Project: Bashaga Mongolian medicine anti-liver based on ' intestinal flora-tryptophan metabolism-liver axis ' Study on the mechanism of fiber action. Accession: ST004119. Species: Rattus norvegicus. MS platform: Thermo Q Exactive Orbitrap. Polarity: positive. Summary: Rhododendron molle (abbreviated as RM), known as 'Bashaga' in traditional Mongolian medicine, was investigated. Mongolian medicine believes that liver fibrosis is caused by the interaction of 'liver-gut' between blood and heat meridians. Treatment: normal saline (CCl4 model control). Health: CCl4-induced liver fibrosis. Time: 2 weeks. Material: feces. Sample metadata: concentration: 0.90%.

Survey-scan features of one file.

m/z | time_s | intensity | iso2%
345.7058 | 441 | 2.0e5 | -
733.3606 | 441 | 1.3e5 | -
200.0129 | 441 | 1.1e5 | -
110.5223 | 443 | 1.7e6 | -
109.0229 | 443 | 1.4e6 | -
349.2352 | 443 | 7.9e5 | -
296.1462 | 443 | 4.8e5 | -
110.5190 | 443 | 2.8e5 | -
339.2893 | 443 | 2.7e5 | -
110.5207 | 443 | 2.1e5 | -
180.9900 | 443 | 1.9e5 | -
224.0117 | 443 | 1.6e5 | -
225.0295 | 443 | 1.3e5 | -
265.2528 | 443 | 1.2e5 | -
316.1834 | 443 | 1.0e5 | -
111.0396 | 445 | 1.5e6 | -
443.3526 | 445 | 1.1e6 | -
728.4061 | 445 | 5.1e5 | -
309.2426 | 445 | 4.5e5 | -
200.2281 | 445 | 3.9e5 | -
344.2798 | 445 | 3.5e5 | -
483.3450 | 445 | 2.4e5 | -
407.3308 | 445 | 2.1e5 | -
501.3556 | 445 | 2.0e5 | -
465.1654 | 447 | 1.1e6 | -
423.3261 | 447 | 5.7e5 | -
488.2414 | 447 | 5.3e5 | -
460.2098 | 447 | 4.8e5 | -
473.3263 | 447 | 2.5e5 | -
433.3318 | 447 | 1.8e5 | -
191.1067 | 447 | 1.0e5 | -
522.3561 | 449 | 1.7e6 | -
297.2426 | 449 | 1.2e6 | -
370.2955 | 449 | 1.2e6 | -
415.3210 | 449 | 1.2e6 | -
313.2738 | 449 | 1.1e6 | -
293.2477 | 449 | 9.5e5 | -
261.2216 | 449 | 9.4e5 | -
401.3418 | 449 | 8.4e5 | -
397.3832 | 449 | 7.4e5 | -
459.3471 | 449 | 5.5e5 | -
295.2634 | 449 | 5.1e5 | -
383.3314 | 449 | 3.9e5 | -
556.3692 | 449 | 3.1e5 | -
243.2110 | 449 | 3.1e5 | -
186.0763 | 449 | 2.4e5 | -
126.0553 | 449 | 2.3e5 | -
511.3034 | 449 | 1.5e5 | -
110.0236 | 449 | 1.4e5 | -
195.0201 | 449 | 1.2e5 | -
227.9828 | 449 | 1.1e5 | -
225.1486 | 449 | 1.0e5 | -
428.3737 | 451 | 6.6e5 | -
371.2794 | 451 | 5.3e5 | -
661.5254 | 451 | 3.6e5 | -
429.3369 | 451 | 2.0e5 | -
253.1800 | 451 | 1.8e5 | -
919.5680 | 451 | 1.8e5 | -
327.2528 | 451 | 1.5e5 | -
302.1859 | 451 | 1.3e5 | -
455.3523 | 454 | 7.0e5 | -
397.3106 | 454 | 2.3e5 | -
427.2842 | 454 | 1.6e5 | -
233.1537 | 454 | 1.6e5 | -
384.2384 | 454 | 1.4e5 | -
769.4239 | 454 | 1.0e5 | -
439.3209 | 456 | 8.1e5 | -
566.4279 | 456 | 6.0e5 | -
659.3542 | 456 | 4.9e5 | -
112.5201 | 456 | 4.2e5 | -
588.4093 | 456 | 3.6e5 | -
502.2910 | 456 | 3.3e5 | -
389.2485 | 456 | 2.6e5 | -
144.0658 | 456 | 2.1e5 | -
130.1542 | 456 | 2.1e5 | -
201.2351 | 456 | 2.0e5 | -
554.4210 | 456 | 2.0e5 | -
278.1878 | 456 | 2.0e5 | -
186.2219 | 456 | 1.8e5 | -
481.3291 | 456 | 1.6e5 | -
360.7294 | 456 | 1.5e5 | -
948.5367 | 456 | 1.5e5 | -
387.2896 | 456 | 1.3e5 | -
719.4466 | 456 | 1.2e5 | -
205.1226 | 456 | 1.2e5 | -
772.4325 | 456 | 1.1e5 | -
321.2425 | 460 | 4.3e5 | -
543.2918 | 460 | 3.6e5 | -
355.2632 | 460 | 2.7e5 | -
565.2734 | 460 | 2.3e5 | -
441.3732 | 462 | 5.9e5 | -
385.3463 | 462 | 3.6e5 | -
217.1955 | 462 | 1.9e5 | -
660.3569 | 462 | 1.8e5 | -
145.1014 | 462 | 1.3e5 | -
468.3088 | 465 | 1.2e6 | -
423.3623 | 465 | 1.1e6 | -
205.1589 | 465 | 1.0e6 | -
457.3314 | 465 | 9.7e5 | -
441.3368 | 465 | 9.4e5 | -
271.2269 | 465 | 7.2e5 | -
702.4631 | 465 | 7.1e5 | -
193.1590 | 465 | 6.8e5 | -
237.2214 | 465 | 6.2e5 | -
337.2738 | 465 | 6.1e5 | -
255.2320 | 465 | 5.8e5 | -
189.1640 | 465 | 5.4e5 | -
177.1639 | 465 | 4.6e5 | -
233.1901 | 465 | 4.6e5 | -
175.1484 | 465 | 4.4e5 | -
204.1384 | 465 | 4.3e5 | -
203.1797 | 465 | 3.9e5 | -
391.3361 | 465 | 3.8e5 | -
221.1901 | 465 | 3.7e5 | -
187.1484 | 465 | 3.6e5 | -
201.1640 | 465 | 3.4e5 | -
215.1796 | 465 | 2.9e5 | -
786.4473 | 465 | 2.8e5 | -
411.3263 | 465 | 2.6e5 | -
573.3176 | 465 | 1.9e5 | -
119.0859 | 465 | 1.9e5 | -
405.3003 | 465 | 1.8e5 | -
159.1170 | 465 | 1.6e5 | -
118.0866 | 465 | 1.3e5 | -
473.3087 | 465 | 1.3e5 | -
445.3316 | 465 | 1.3e5 | -
200.2215 | 465 | 1.2e5 | -
273.2215 | 465 | 1.1e5 | -
425.3415 | 467 | 1.4e6 | -
621.3759 | 467 | 5.7e5 | -
544.3374 | 467 | 4.9e5 | -
149.1327 | 467 | 3.3e5 | -
326.2877 | 467 | 1.7e5 | -
804.5301 | 467 | 1.6e5 | -
221.1538 | 467 | 1.5e5 | -
121.1015 | 467 | 1.4e5 | -
231.1747 | 467 | 1.3e5 | -
475.3416 | 467 | 1.1e5 | -
137.0963 | 467 | 1.1e5 | -
157.9942 | 467 | 1.1e5 | -
151.0755 | 467 | 1.1e5 | -
305.2477 | 467 | 1.0e5 | -
142.9914 | 467 | 1.0e5 | -
447.3473 | 467 | 1.0e5 | -
599.3944 | 469 | 1.2e6 | -
365.2687 | 469 | 1.1e6 | -
716.4420 | 469 | 1.1e6 | -
320.1047 | 469 | 5.9e5 | -
319.0965 | 469 | 4.5e5 | -
528.4108 | 469 | 3.7e5 | -
581.3836 | 469 | 3.4e5 | -
258.2429 | 469 | 3.1e5 | -
259.2058 | 469 | 2.4e5 | -
294.2427 | 469 | 1.1e5 | -
608.4310 | 471 | 1.0e6 | -
179.1432 | 471 | 4.4e5 | -
484.3847 | 471 | 3.8e5 | -
265.1799 | 471 | 2.9e5 | -
168.0656 | 471 | 2.1e5 | -
312.3626 | 471 | 2.0e5 | -
407.3156 | 471 | 1.9e5 | -
193.1225 | 471 | 1.1e5 | -
440.3590 | 473 | 3.9e5 | -
674.4687 | 473 | 1.6e5 | -
291.2530 | 475 | 3.8e5 | -
396.3324 | 475 | 3.6e5 | -
313.2352 | 475 | 2.7e5 | -
161.0963 | 475 | 1.4e5 | -
468.3088 | 478 | 1.7e6 | -
455.3522 | 478 | 1.6e6 | -
441.3002 | 478 | 8.0e5 | -
437.3416 | 478 | 6.7e5 | -
359.2946 | 478 | 3.7e5 | -
312.2534 | 478 | 3.6e5 | -
630.4419 | 478 | 3.3e5 | -
197.1538 | 478 | 3.2e5 | -
335.2794 | 478 | 3.2e5 | -
399.3260 | 478 | 2.8e5 | -
377.2689 | 478 | 2.5e5 | -
153.1276 | 478 | 1.7e5 | -
499.3395 | 478 | 1.4e5 | -
141.0911 | 478 | 1.2e5 | -
353.1774 | 480 | 1.8e6 | -
355.1779 | 480 | 1.3e6 | -
394.2041 | 480 | 1.3e6 | -
138.9955 | 480 | 8.5e5 | -
153.0112 | 480 | 7.9e5 | -
155.9937 | 480 | 7.8e5 | -
330.2640 | 480 | 7.3e5 | -
396.2043 | 480 | 6.6e5 | -
357.2788 | 480 | 6.2e5 | -
155.9908 | 480 | 4.9e5 | -
207.1746 | 480 | 4.4e5 | -
439.3207 | 480 | 4.1e5 | -
167.9822 | 480 | 3.6e5 | -
309.2424 | 480 | 3.6e5 | -
161.1327 | 480 | 3.5e5 | -
373.2738 | 480 | 3.5e5 | -
411.3623 | 480 | 3.5e5 | -
147.1170 | 480 | 3.2e5 | -
130.9666 | 480 | 2.8e5 | -
163.9909 | 480 | 2.8e5 | -
163.1483 | 480 | 2.7e5 | -
211.1694 | 480 | 2.6e5 | -
133.1014 | 480 | 2.5e5 | -
185.1539 | 480 | 2.3e5 | -
135.1170 | 480 | 2.3e5 | -
165.1277 | 480 | 2.3e5 | -
151.1119 | 480 | 2.2e5 | -
171.1382 | 480 | 2.1e5 | -
199.1695 | 480 | 2.0e5 | -
225.1851 | 480 | 1.9e5 | -
378.2317 | 480 | 1.9e5 | -
167.1433 | 480 | 1.9e5 | -
111.1173 | 480 | 1.8e5 | -
181.1589 | 480 | 1.8e5 | -
413.3052 | 480 | 1.6e5 | -
123.1171 | 480 | 1.6e5 | -
183.1382 | 480 | 1.6e5 | -
221.2263 | 480 | 1.6e5 | -
137.9876 | 480 | 1.5e5 | -
125.1328 | 480 | 1.5e5 | -
131.9744 | 480 | 1.5e5 | -
466.3305 | 480 | 1.5e5 | -
139.1120 | 480 | 1.4e5 | -
179.1796 | 480 | 1.3e5 | -
157.1226 | 480 | 1.2e5 | -
137.1326 | 480 | 1.1e5 | -
211.0039 | 480 | 1.1e5 | -
464.3139 | 482 | 2.0e6 | -
351.2507 | 482 | 1.7e6 | -
317.2088 | 482 | 1.4e6 | -
453.3368 | 482 | 1.1e6 | -
441.3731 | 482 | 8.5e5 | -
322.2741 | 482 | 8.4e5 | -
498.2832 | 482 | 7.4e5 | -
586.4161 | 482 | 6.1e5 | -
357.1734 | 482 | 5.3e5 | -
200.2276 | 482 | 5.1e5 | -
293.2474 | 482 | 2.4e5 | -
413.3780 | 482 | 1.7e5 | -
155.1068 | 482 | 1.2e5 | -
327.2321 | 482 | 1.1e5 | -
166.9546 | 482 | 1.0e5 | -
717.3956 | 484 | 6.1e5 | -
375.3257 | 484 | 4.7e5 | -
132.0354 | 484 | 3.6e5 | -
603.4254 | 484 | 3.3e5 | -
405.3518 | 484 | 2.5e5 | -
365.1363 | 484 | 2.0e5 | -
393.3364 | 484 | 1.8e5 | -
469.3304 | 484 | 1.4e5 | -
389.7504 | 484 | 1.2e5 | -
614.4109 | 484 | 1.2e5 | -
111.0246 | 484 | 1.1e5 | -
113.0171 | 486 | 9.6e5 | -
311.2581 | 486 | 8.2e5 | -
542.3901 | 486 | 7.4e5 | -
481.2930 | 486 | 3.7e5 | -
409.3465 | 488 | 1.7e6 | -
409.3314 | 488 | 1.6e6 | -
484.3425 | 488 | 5.3e5 | -
225.0911 | 488 | 5.1e5 | -
510.3555 | 488 | 4.1e5 | -
501.3559 | 488 | 3.4e5 | -
306.2794 | 488 | 3.1e5 | -
478.2934 | 488 | 2.7e5 | -
209.0962 | 488 | 2.6e5 | -
383.3674 | 488 | 2.1e5 | -
203.1066 | 488 | 2.1e5 | -
163.0755 | 488 | 2.0e5 | -
461.3627 | 488 | 1.2e5 | -
350.2385 | 488 | 1.1e5 | -
425.3416 | 491 | 1.8e6 | -
443.3524 | 491 | 1.2e6 | -
498.3641 | 491 | 1.1e6 | -
405.3001 | 491 | 5.7e5 | -
371.2946 | 491 | 3.5e5 | -
316.1834 | 491 | 2.3e5 | -
601.3334 | 491 | 2.2e5 | -
453.3191 | 491 | 2.0e5 | -
739.3774 | 491 | 1.7e5 | -
623.3156 | 491 | 1.4e5 | -
399.3622 | 491 | 1.3e5 | -
755.4936 | 491 | 1.0e5 | -
305.2477 | 491 | 1.0e5 | -
491.3738 | 491 | 1.0e5 | -
235.2057 | 491 | 1.0e5 | -
497.3242 | 493 | 9.5e5 | -
209.1901 | 493 | 4.6e5 | -
844.4893 | 493 | 1.6e5 | -
100.0145 | 493 | 1.5e5 | -
572.3641 | 493 | 1.3e5 | -
324.2017 | 493 | 1.2e5 | -
454.3378 | 495 | 1.2e6 | -
421.3466 | 495 | 8.0e5 | -
146.0602 | 495 | 4.5e5 | -
747.4426 | 495 | 3.3e5 | -
192.0657 | 495 | 2.6e5 | -
459.2933 | 495 | 1.9e5 | -
377.2635 | 495 | 1.9e5 | -
499.3766 | 495 | 1.3e5 | -
821.5340 | 495 | 1.1e5 | -
113.5189 | 495 | 1.1e5 | -
556.4423 | 495 | 1.1e5 | -
383.2947 | 497 | 1.2e6 | -
774.4842 | 497 | 6.1e5 | -
349.2351 | 497 | 6.1e5 | -
453.3576 | 497 | 2.9e5 | -
198.0174 | 497 | 2.7e5 | -
201.2353 | 497 | 2.4e5 | -
760.5056 | 497 | 1.9e5 | -
359.2791 | 497 | 1.8e5 | -
195.0201 | 497 | 1.1e5 | -
423.3260 | 499 | 1.3e6 | -
177.1640 | 499 | 8.0e5 | -
471.3473 | 499 | 6.0e5 | -
399.2718 | 499 | 3.0e5 | -
247.1693 | 499 | 2.8e5 | -
413.3413 | 499 | 2.4e5 | -
251.1644 | 499 | 2.2e5 | -
225.1277 | 499 | 1.3e5 | -
326.3782 | 499 | 1.0e5 | -
447.2905 | 499 | 1.0e5 | -
146.1177 | 502 | 1.4e6 | -
410.3115 | 502 | 1.2e6 | -
351.2895 | 502 | 1.1e6 | -
395.2771 | 502 | 2.6e5 | -
415.2670 | 502 | 2.3e5 | -
319.2251 | 502 | 2.1e5 | -
779.4400 | 502 | 1.3e5 | -
118.0866 | 502 | 1.2e5 | -
286.9065 | 502 | 1.1e5 | -
799.5208 | 502 | 1.1e5 | -
391.3208 | 504 | 6.8e5 | -
203.9713 | 504 | 2.3e5 | -
748.4455 | 504 | 1.7e5 | -
375.2520 | 504 | 1.4e5 | -
422.2749 | 504 | 1.4e5 | -
142.9913 | 504 | 1.2e5 | -
427.3574 | 506 | 1.3e6 | -
366.2852 | 506 | 1.0e6 | -
515.3194 | 506 | 6.4e5 | -
313.2737 | 506 | 6.0e5 | -
296.2585 | 506 | 5.1e5 | -
457.3682 | 506 | 4.9e5 | -
357.2788 | 506 | 4.3e5 | -
351.2529 | 506 | 4.2e5 | -
371.2407 | 506 | 3.4e5 | -
331.2844 | 506 | 3.3e5 | -
452.3135 | 506 | 3.3e5 | -
445.3681 | 506 | 3.1e5 | -
359.2581 | 506 | 2.5e5 | -
298.2744 | 506 | 1.9e5 | -
172.1697 | 506 | 1.2e5 | -
417.3729 | 506 | 1.2e5 | -
375.2285 | 506 | 1.0e5 | -
363.2894 | 508 | 1.2e6 | -
495.3085 | 508 | 9.1e5 | -
775.4378 | 508 | 6.1e5 | -
345.2040 | 508 | 6.0e5 | -
499.3398 | 508 | 3.7e5 | -
345.2792 | 508 | 2.9e5 | -
191.1067 | 508 | 1.6e5 | -
690.4034 | 508 | 1.5e5 | -
517.2904 | 508 | 1.5e5 | -
148.1334 | 508 | 1.1e5 | -
382.2435 | 508 | 1.1e5 | -
429.3367 | 508 | 1.1e5 | -
111.0246 | 508 | 1.1e5 | -
456.4413 | 510 | 4.2e5 | -
191.1433 | 510 | 2.5e5 | -
229.2721 | 510 | 1.4e5 | -
440.2862 | 510 | 1.2e5 | -
151.0756 | 510 | 1.2e5 | -
121.0288 | 512 | 9.5e5 | -
338.2691 | 512 | 6.2e5 | -
301.1410 | 512 | 4.1e5 | -
134.0603 | 512 | 1.9e5 | -
326.1967 | 515 | 1.9e6 | -
303.1807 | 515 | 7.1e5 | -
212.1435 | 515 | 6.1e5 | -
732.5102 | 515 | 4.5e5 | -
353.1620 | 515 | 4.1e5 | -
205.1953 | 515 | 4.1e5 | -
181.1589 | 515 | 3.9e5 | -
382.4407 | 515 | 2.5e5 | -
856.5529 | 515 | 1.3e5 | -
247.2421 | 517 | 1.8e6 | -
409.3467 | 517 | 1.8e6 | -
397.3104 | 517 | 1.5e6 | -
419.3310 | 517 | 1.1e6 | -
261.1851 | 517 | 1.1e6 | -
219.1745 | 517 | 1.0e6 | -
487.3759 | 517 | 1.0e6 | -
207.1746 | 517 | 9.4e5 | -
688.4836 | 517 | 8.4e5 | -
149.1327 | 517 | 7.9e5 | -
189.1640 | 517 | 7.1e5 | -
329.2476 | 517 | 7.1e5 | -
